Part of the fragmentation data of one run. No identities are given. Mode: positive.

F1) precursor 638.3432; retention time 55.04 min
# Mass I(rel)
621.3401 10000
582.3068 9268
581.3333 2031
583.3472 566
603.5355 424
526.2193 276

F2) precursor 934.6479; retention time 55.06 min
# Mass I(rel)
749.3872 10000
693.2617 3257
731.4009 2357
805.4044 2065
748.3599 1324
787.6035 1181
899.6506 923
843.6870 702
583.3779 540
675.4017 513
637.4164 505
917.5142 421
861.4025 382
527.3309 312
639.4188 248

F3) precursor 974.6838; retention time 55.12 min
# Mass I(rel)
354.3990 10000
621.4257 7222
916.6522 643
956.3989 485
284.2255 381
662.1713 316
957.7102 256
793.7831 225
918.4084 206

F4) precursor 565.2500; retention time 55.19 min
# Mass I(rel)
299.3081 10000
310.3128 9795
282.2812 9692
327.3393 8916
565.2513 7505
509.1892 7051
281.2974 4456
309.3287 4189
279.1166 3359
271.2076 3252
335.1796 2747
453.1261 2600
215.1446 2303
223.0539 1959
159.0816 934
377.0934 931
243.1768 523
219.1753 520
213.1650 482
220.1782 404
547.5542 306
193.0435 294

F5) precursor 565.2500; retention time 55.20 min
# Mass I(rel)
509.1685 10000
309.2981 3965
281.2819 3513
547.5170 1606
335.1749 1572
327.3057 1309
299.2668 1035
271.1420 905
310.3285 853
279.1120 709
282.2237 697
453.1169 682
493.4367 483
215.0674 373
241.1087 369
347.1822 369
509.8027 353
346.1912 280

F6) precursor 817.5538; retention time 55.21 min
# Mass I(rel)
219.1758 10000
184.0746 2161
163.1130 1746
336.1946 1229
195.0383 605
116.9694 482
217.1604 472
107.0501 428
631.7274 396
203.1451 369
256.1347 353
197.9705 341
512.2557 340
610.7291 321
597.3369 320
127.9656 309
180.1068 296
444.6922 295
110.0881 273

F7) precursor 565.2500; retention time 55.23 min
# Mass I(rel)
509.2012 10000
309.3286 4158
281.2662 3672
335.1354 1775
547.5592 1498
299.2665 1172
327.3932 1107
282.2502 1002
271.1555 906
453.1398 841
310.2939 676
279.0814 659
493.4656 422
215.0883 420
347.1461 378
241.1850 351
346.2198 325
548.4689 302

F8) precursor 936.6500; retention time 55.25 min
# Mass I(rel)
751.5375 10000
733.5471 3525
750.6085 3083
901.7174 2620
732.6078 2524
695.4808 2107
694.5665 2032
919.8153 1785
789.4934 1663
806.5514 1521
638.4481 1515
807.7582 1216
863.5963 1174
731.6112 942
445.4375 818
693.2698 756
802.3267 755
876.3912 727
663.9036 723
912.1808 589
299.1400 545
879.1562 527

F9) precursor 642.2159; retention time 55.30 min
# Mass I(rel)
387.1958 10000
331.1327 8760
355.0722 2561
156.1390 2207
237.0818 1032
285.0095 485
359.0313 440
299.0660 434
283.2975 372
229.9254 349
528.0180 340
377.2145 321
141.0875 313
350.7426 303

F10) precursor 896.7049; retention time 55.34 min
# Mass I(rel)
840.7010 10000
793.7208 9950
879.0745 9912
743.4644 9219
312.9648 8752
409.4356 8633
811.8173 7851
837.6451 7624
659.6495 7196
738.2321 6944
878.1046 6900
678.5642 6824
608.6576 5435
451.5497 5391
887.7406 5328
423.3592 4370
654.8325 4310
642.5414 4039
766.6678 3765
880.1727 3708
207.2229 3217
858.6472 3190

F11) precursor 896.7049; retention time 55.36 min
# Mass I(rel)
879.5409 10000
335.2355 5869
878.6429 5007
795.5134 4652
839.5258 4616
840.4924 4603
311.2328 4577
811.6471 4482
838.7588 3806
678.3783 3484
651.8205 3455
716.5359 3373
518.5182 3027
609.0133 2902
671.5651 2800
703.8837 2762
701.6920 2598
836.5558 2594
780.6149 2433
868.0302 2279
696.5853 2003
551.5713 1916

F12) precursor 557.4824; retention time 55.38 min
# Mass I(rel)
540.5998 10000
501.1900 8140
539.4542 4636
485.3242 2217
494.5375 1693
522.6992 1542
512.4655 1215
541.5463 1023
281.2912 822
523.5509 748
521.4659 730
549.2314 714
502.2914 645
273.1096 635
449.5498 600
499.5890 565
456.4987 508
276.2728 486
216.9855 484
546.4298 468
431.1736 434
417.2133 401

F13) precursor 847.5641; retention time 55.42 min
# Mass I(rel)
770.5695 10000
552.3956 6597
219.1289 1250
798.3878 762
812.6158 484
468.2375 422
524.4216 355
574.3356 354
580.2725 322
769.7142 288
771.4911 265

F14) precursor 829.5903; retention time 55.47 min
# Mass I(rel)
219.1273 10000
829.5826 1055
283.2598 809
812.5182 752
219.8946 741
811.5471 734
773.4733 728
312.2950 646
311.2697 643
771.6600 637
770.6167 626
728.7758 548
784.5267 469
769.7704 403
203.1791 390
410.2189 373
309.3692 355
772.5408 332
801.6257 302
791.3730 254
759.6433 245
611.4045 214

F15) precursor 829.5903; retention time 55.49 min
# Mass I(rel)
219.1118 10000
202.9409 1014
311.2721 847
773.4186 747
770.6007 683
812.6437 583
811.6573 550
794.5487 529
769.4171 356
312.2537 338
785.6691 296
283.1372 296
700.5771 289
374.2040 265
588.2393 242
801.5565 237
184.0977 233
784.6199 213
758.5527 211
699.8585 207
672.3083 205
783.9352 204

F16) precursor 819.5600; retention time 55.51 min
# Mass I(rel)
577.3409 10000
774.5543 9224
578.3196 8589
634.3610 7222
690.4669 6309
633.4490 5405
689.3971 5020
576.3406 2898
219.1582 2224
602.4001 1948
220.1613 1573
632.3334 1465
746.7288 1396
802.6813 1393
745.7911 1038
764.7240 864
184.1263 827
801.6670 817
704.6315 728
743.2473 709
566.5171 625
761.5988 618

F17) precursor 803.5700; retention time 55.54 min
# Mass I(rel)
219.1760 10000
220.1795 6050
221.1834 1536
293.8766 466
249.0620 462
174.9499 433
242.8339 423
408.1051 420
480.7470 407
96.0235 402

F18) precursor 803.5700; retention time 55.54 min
# Mass I(rel)
219.1183 10000
220.1316 7861
786.5337 5293
221.1065 2190
785.6700 1565
730.5103 1290
203.0815 910
729.6605 641
204.1390 391
561.2747 390
784.4434 355
562.2366 344
618.4362 286
560.3646 252
674.4803 219
617.3916 206

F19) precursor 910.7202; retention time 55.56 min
# Mass I(rel)
892.6132 10000
311.2935 9739
893.4862 8052
810.6805 7571
658.0686 6444
854.6576 6310
819.1230 4153
345.1531 3653
283.3144 3455
704.4767 3382
851.7339 3121
603.7857 2989
635.5980 2899
517.5927 2873
227.2639 2797
464.5140 2763
720.6671 2679
843.0233 2381
628.6276 2334
557.4409 2299
666.5560 2280
441.4139 2203

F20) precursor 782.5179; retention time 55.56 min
# Mass I(rel)
219.1761 10000
260.1667 4834
346.1791 3396
184.0749 2510
303.1729 2311

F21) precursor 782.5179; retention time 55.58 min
# Mass I(rel)
564.3767 10000
260.1668 4253
346.1720 4038
303.1706 914
219.1900 415
184.0470 322
244.1292 223

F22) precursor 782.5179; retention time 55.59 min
# Mass I(rel)
564.3596 10000
346.1759 4353
260.1493 4065
303.1817 950
219.1964 412
184.0754 368
260.8076 218
244.1138 207

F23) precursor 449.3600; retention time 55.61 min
# Mass I(rel)
431.4240 10000
309.2057 9370
141.0587 7607
308.1803 7148
142.0780 5352
291.1693 4910
290.1691 4739
395.3260 4185
307.1732 2739
432.3913 2656
99.0982 2600
289.0807 2119
86.1106 2083
297.2303 1956
192.1009 1561
143.1571 1322
430.4179 1249
393.0894 1072
421.4118 918
168.1438 680
151.0862 658
377.3654 621

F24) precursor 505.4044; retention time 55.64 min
# Mass I(rel)
487.4819 10000
488.2921 8433
433.4381 1978
469.5601 1851
489.0042 1027
249.1971 923
486.5043 823
284.6874 699
221.1129 657
470.3670 551
451.3841 538
361.3033 517
282.0985 474
449.3131 443
460.4916 443
485.3869 425
235.1410 417
417.2005 413
177.1736 410
421.4273 395
280.0619 374
471.2192 350

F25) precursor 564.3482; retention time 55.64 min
# Mass I(rel)
219.1759 10000
260.1665 2634
346.1787 2500

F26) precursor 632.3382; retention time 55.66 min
# Mass I(rel)
440.4552 10000
576.3031 3772
174.1167 3418
441.4307 3223
163.0571 1964
614.5946 1733
613.7456 1627
347.3413 1331
615.5887 1018
569.6466 644
520.2637 609
574.6278 601
587.6479 468
285.1847 388
351.2231 368
156.2025 343
459.8651 327
568.6755 297
612.9977 278
596.9047 256
531.4849 244
464.1250 235

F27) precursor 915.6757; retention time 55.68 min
# Mass I(rel)
469.4328 10000
897.5848 2992
898.9169 2055
859.5316 2014
709.5907 1775
467.4381 1540
361.2946 1119
815.5126 1050
883.3901 1014
830.5176 944
552.5558 940
775.7487 909
824.6277 860
379.0719 826
511.6146 809
739.5933 793
657.5315 784
234.7427 780
637.3812 777
529.3622 761
329.1727 741
654.5853 731

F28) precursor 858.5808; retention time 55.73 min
# Mass I(rel)
840.5261 10000
802.5439 8456
823.6798 4344
799.5925 3913
797.0765 3672
841.6499 3379
673.1787 3069
639.7803 2919
826.7640 2897
570.5320 2797
283.3197 2656
301.2899 2522
311.3592 2493
751.7699 2391
503.4731 2297
830.8990 2193
549.5681 2191
653.4960 2125
728.5099 2125
620.0978 2092
638.5237 2082
829.7660 2081

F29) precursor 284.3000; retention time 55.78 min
# Mass I(rel)
267.2818 10000
249.2255 4089
266.2109 2175
248.2396 1010
256.3156 739
149.1591 468
247.2693 462
185.2308 338
186.2112 320
170.1322 289
199.1325 277
209.2031 273
154.1725 256
126.1414 250
100.0423 243
164.1795 233
268.3196 232
130.0958 224
150.1893 220
172.0988 214

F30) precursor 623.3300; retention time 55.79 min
# Mass I(rel)
434.1604 10000
433.1573 5822
435.1632 5329
244.9999 1175
147.1181 1159
378.0978 1063
377.0939 946
148.1220 889
416.1856 805
295.1114 606
189.1660 583
296.1144 549
321.0316 545
190.1683 509
225.0702 457
239.0494 435
415.1800 435
246.0043 387
510.1926 352
417.1883 349
239.0845 342
454.1311 337

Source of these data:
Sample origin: Mus musculus
MS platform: LTQ Orbitrap Velos
Preparation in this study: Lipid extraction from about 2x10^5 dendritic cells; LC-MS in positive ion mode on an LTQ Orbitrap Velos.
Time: 24 h
Material: dendritic cells
Method: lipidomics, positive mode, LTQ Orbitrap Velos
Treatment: West Nile virus wild type (WNV-NY)
Data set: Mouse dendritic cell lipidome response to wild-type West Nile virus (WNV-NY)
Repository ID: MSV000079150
